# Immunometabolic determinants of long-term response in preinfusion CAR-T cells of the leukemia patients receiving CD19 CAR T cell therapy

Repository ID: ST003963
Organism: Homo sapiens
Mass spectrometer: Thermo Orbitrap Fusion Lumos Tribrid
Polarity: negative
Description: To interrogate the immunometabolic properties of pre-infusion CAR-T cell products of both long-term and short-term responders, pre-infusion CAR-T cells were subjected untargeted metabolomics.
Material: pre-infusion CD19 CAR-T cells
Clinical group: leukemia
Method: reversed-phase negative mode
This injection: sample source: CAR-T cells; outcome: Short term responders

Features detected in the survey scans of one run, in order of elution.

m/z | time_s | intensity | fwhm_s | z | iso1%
202.4763 | 478 | 2.6e5 | 8 | - | -
194.0831 | 478 | 6.2e4 | 2 | - | -
185.0034 | 478 | 5.4e4 | 4 | - | -
394.8916 | 478 | 1.4e5 | 3 | - | -
366.9839 | 478 | 1.2e5 | 64 | - | -
258.9162 | 478 | 9.3e4 | 6 | - | -
470.9906 | 478 | 6.9e4 | 4 | - | -
437.0425 | 478 | 5.0e4 | 8 | - | -
327.0257 | 479 | 9.7e4 | 53 | - | -
393.0363 | 479 | 8.8e4 | 46 | - | -
551.0171 | 479 | 6.4e4 | 23 | - | -
289.0282 | 479 | 6.1e4 | 4 | - | -
201.6867 | 479 | 2.5e5 | 6 | - | -
371.0328 | 479 | 7.5e4 | 35 | - | -
346.9771 | 479 | 6.1e4 | 4 | - | -
595.0233 | 479 | 6.1e4 | 8 | - | -
419.0332 | 480 | 3.2e5 | 49 | - | -
433.0488 | 480 | 1.7e5 | 44 | - | -
202.1151 | 480 | 1.4e5 | 9 | - | -
687.5462 | 480 | 6.6e4 | 5 | - | -
447.0467 | 480 | 6.3e4 | 10 | - | -
502.9970 | 480 | 5.9e4 | 4 | - | -
343.0010 | 481 | 3.2e5 | 35 | - | -
324.9923 | 481 | 2.3e5 | 95 | - | -
406.0211 | 481 | 6.7e4 | 15 | - | -
154.0640 | 481 | 9.1e4 | 2 | - | -
326.9038 | 482 | 1.4e5 | 3 | - | -
187.9423 | 482 | 1.3e5 | 9 | - | -
248.9607 | 482 | 8.8e4 | 5 | - | -
328.9047 | 482 | 6.7e4 | 4 | - | -
336.9735 | 482 | 9.8e4 | 14 | - | -
202.1220 | 482 | 9.6e4 | 14 | - | -
504.9941 | 482 | 5.9e4 | 3 | - | -
297.1534 | 482 | 5.7e4 | 7 | - | -
355.0010 | 483 | 3.6e5 | 35 | - | -
565.0130 | 483 | 7.0e4 | 7 | - | -
132.9236 | 483 | 6.0e4 | 8 | - | -
423.0460 | 483 | 6.4e4 | 8 | - | -
313.2393 | 484 | 1.5e5 | 9 | - | -
559.0421 | 484 | 1.0e5 | 25 | - | -
591.0493 | 484 | 6.8e4 | 3 | - | -
375.0077 | 485 | 3.2e5 | 42 | - | -
331.0015 | 485 | 2.7e5 | 64 | - | -
399.0267 | 485 | 2.3e5 | 54 | - | -
271.1920 | 485 | 2.1e5 | 3 | - | -
425.0429 | 485 | 7.7e4 | 24 | - | -
541.0519 | 485 | 7.6e4 | 38 | - | -
555.0302 | 485 | 7.5e4 | 36 | - | -
474.2872 | 485 | 7.2e4 | 21 | - | -
357.0358 | 485 | 6.6e4 | 5 | - | -
411.0270 | 485 | 1.5e5 | 61 | - | -
447.0460 | 485 | 6.9e4 | 4 | - | -
285.2077 | 486 | 2.4e5 | 5 | - | -
202.4762 | 487 | 3.9e5 | 6 | - | -
293.1765 | 487 | 1.9e5 | 3 | - | -
392.9807 | 487 | 1.5e5 | 15 | - | -
350.9894 | 488 | 2.6e5 | 47 | - | -
378.9840 | 488 | 1.1e5 | 46 | - | -
431.0526 | 488 | 8.2e4 | 22 | - | -
334.9949 | 488 | 3.1e5 | 42 | - | -
381.0170 | 488 | 2.7e5 | 36 | - | -
286.9935 | 488 | 2.7e5 | 39 | - | -
427.0211 | 488 | 2.4e5 | 44 | - | -
349.0108 | 488 | 2.3e5 | 53 | - | -
345.0165 | 488 | 2.1e5 | 45 | - | -
431.0331 | 488 | 1.9e5 | 42 | - | -
423.0271 | 488 | 1.5e5 | 37 | - | -
389.0237 | 488 | 1.5e5 | 47 | - | -
413.0426 | 488 | 1.1e5 | 44 | - | -
403.0388 | 488 | 8.6e4 | 24 | - | -
447.0651 | 488 | 7.3e4 | 19 | - | -
538.9968 | 488 | 5.6e4 | 5 | - | -
433.0120 | 489 | 3.8e5 | 52 | - | -
202.1088 | 489 | 3.8e5 | 4 | - | -
401.0057 | 489 | 3.8e5 | 63 | - | -
447.0280 | 489 | 3.2e5 | 45 | - | -
392.9989 | 489 | 3.1e5 | 30 | - | -
421.0121 | 489 | 3.1e5 | 77 | - | -
445.0120 | 489 | 3.0e5 | 47 | - | -
370.9954 | 489 | 3.0e5 | 49 | - | -
385.0113 | 489 | 3.0e5 | 55 | - | -
382.9958 | 489 | 2.8e5 | 49 | - | -
401.0229 | 489 | 2.4e5 | 32 | - | -
359.0143 | 489 | 2.0e5 | 51 | - | -
375.0259 | 489 | 2.0e5 | 19 | - | -
379.0206 | 489 | 1.8e5 | 57 | - | -
421.0298 | 489 | 1.8e5 | 33 | - | -
448.9871 | 489 | 1.5e5 | 58 | - | -
489.0372 | 489 | 1.3e5 | 52 | - | -
459.0461 | 489 | 8.8e4 | 40 | - | -
359.0331 | 489 | 8.5e4 | 54 | - | -
435.0456 | 489 | 8.4e4 | 21 | - | -
255.0265 | 489 | 7.8e4 | 7 | - | -
417.0176 | 490 | 3.6e5 | 45 | - | -
503.0156 | 490 | 2.5e5 | 54 | - | -
191.1081 | 490 | 2.5e5 | 53 | - | -
461.0245 | 490 | 2.3e5 | 39 | - | -
425.0241 | 490 | 2.1e5 | 58 | - | -
391.0206 | 490 | 1.7e5 | 36 | - | -
449.0434 | 490 | 1.5e5 | 41 | - | -
